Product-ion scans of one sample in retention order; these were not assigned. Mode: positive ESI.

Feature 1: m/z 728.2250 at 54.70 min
    587.6053: 100
    364.2535: 75
    365.2674: 63
    669.5825: 32
    709.5997: 25
    366.2775: 17
    363.4133: 15
    586.7351: 11
    710.6412: 11
    390.3714: 9
    391.3502: 7
    389.3681: 4
    545.4846: 4
    668.6969: 4
    388.4358: 4
    392.3536: 3
    183.9829: 3
    338.3544: 3

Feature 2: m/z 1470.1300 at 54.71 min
    735.6664: 100
    734.6797: 60
    736.6667: 54
    749.6915: 15
    750.6699: 10
    748.6750: 8
    1411.2621: 6
    918.7319: 6
    919.6904: 5
    917.7919: 3

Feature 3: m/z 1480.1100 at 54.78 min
    760.6562: 100
    734.6893: 95
    746.7294: 88
    720.6157: 78
    732.6379: 50
    748.6215: 43
    745.7043: 30
    735.7417: 28
    744.6949: 24
    762.6135: 20
    1421.2534: 20
    917.7817: 15
    719.6763: 14
    774.6902: 14
    918.8036: 14
    761.6111: 12
    943.8280: 5
    775.5887: 5

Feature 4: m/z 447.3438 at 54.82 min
    289.0925: 100
    141.0649: 65
    307.1736: 31
    85.1175: 18
    99.0699: 14
    148.9464: 6
    431.1333: 4

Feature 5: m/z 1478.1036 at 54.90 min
    745.7295: 100
    734.7225: 82
    917.8503: 49
    744.6954: 40
    735.7808: 17
    760.7999: 16
    748.7735: 14
    746.8762: 11
    719.9086: 11
    761.5668: 10
    1420.2905: 10
    927.4518: 9
    918.6946: 8
    732.8049: 7
    731.9005: 6
    787.1330: 6
    718.8184: 5
    567.5219: 5

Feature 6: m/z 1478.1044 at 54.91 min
    744.6290: 100
    734.7383: 48
    718.6735: 37
    760.6917: 35
    745.4107: 14
    748.8958: 12
    732.6508: 12
    758.7614: 10
    1389.5046: 8
    774.8350: 8
    746.7433: 8
    829.8475: 6
    917.7834: 6
    734.0901: 6
    762.8816: 5
    788.5861: 5
    772.5443: 5
    1419.1735: 5

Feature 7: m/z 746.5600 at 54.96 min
    605.6101: 100
    184.0419: 30
    604.6621: 14
    603.6385: 9
    703.5944: 6
    577.6180: 4
    606.2231: 4
    728.7473: 3
    185.0427: 3

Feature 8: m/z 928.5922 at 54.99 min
    868.6249: 100
    910.7522: 80
    586.6239: 66
    506.5226: 51
    526.4791: 40
    264.1915: 37
    782.6324: 35
    892.6722: 33
    604.6281: 31
    540.4607: 31
    587.6924: 29
    568.4696: 27
    870.4279: 22
    869.5144: 20
    627.3866: 17
    893.5731: 17
    469.3329: 17
    899.8730: 16

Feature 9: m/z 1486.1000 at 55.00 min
    736.6570: 100
    750.7429: 98
    752.6191: 82
    749.7181: 71
    738.6775: 56
    735.6831: 51
    734.6190: 45
    751.9272: 38
    1232.1737: 35
    737.6793: 27
    765.6310: 26
    764.7510: 25
    748.5796: 23
    935.9104: 17
    763.9883: 16
    742.7359: 15
    1454.3376: 15
    933.7281: 13

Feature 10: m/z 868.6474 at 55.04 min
    683.6564: 100
    810.7145: 88
    809.6499: 25
    850.6539: 15
    808.6436: 13
    727.6794: 9
    819.2389: 7
    811.6543: 6
    613.5828: 5
    851.8074: 5
    788.7206: 5
    795.1898: 4
    506.4303: 4
    783.6246: 4
    584.4069: 3
    684.6521: 3
    685.5397: 3
    512.3468: 3

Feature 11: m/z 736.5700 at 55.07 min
    184.0722: 100
    185.0758: 25
    186.0766: 11
    124.9991: 3

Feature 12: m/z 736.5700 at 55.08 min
    184.0424: 100
    185.0636: 29
    186.0428: 12

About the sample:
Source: Mus musculus
Mass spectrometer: LTQ Orbitrap Velos
Study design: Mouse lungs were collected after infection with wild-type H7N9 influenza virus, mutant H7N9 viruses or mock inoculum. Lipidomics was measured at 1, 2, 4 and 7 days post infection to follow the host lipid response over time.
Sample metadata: method: lipidomics LC-MS/MS positive mode, LTQ Orbitrap Velos; material: lung; time: 7 days
Data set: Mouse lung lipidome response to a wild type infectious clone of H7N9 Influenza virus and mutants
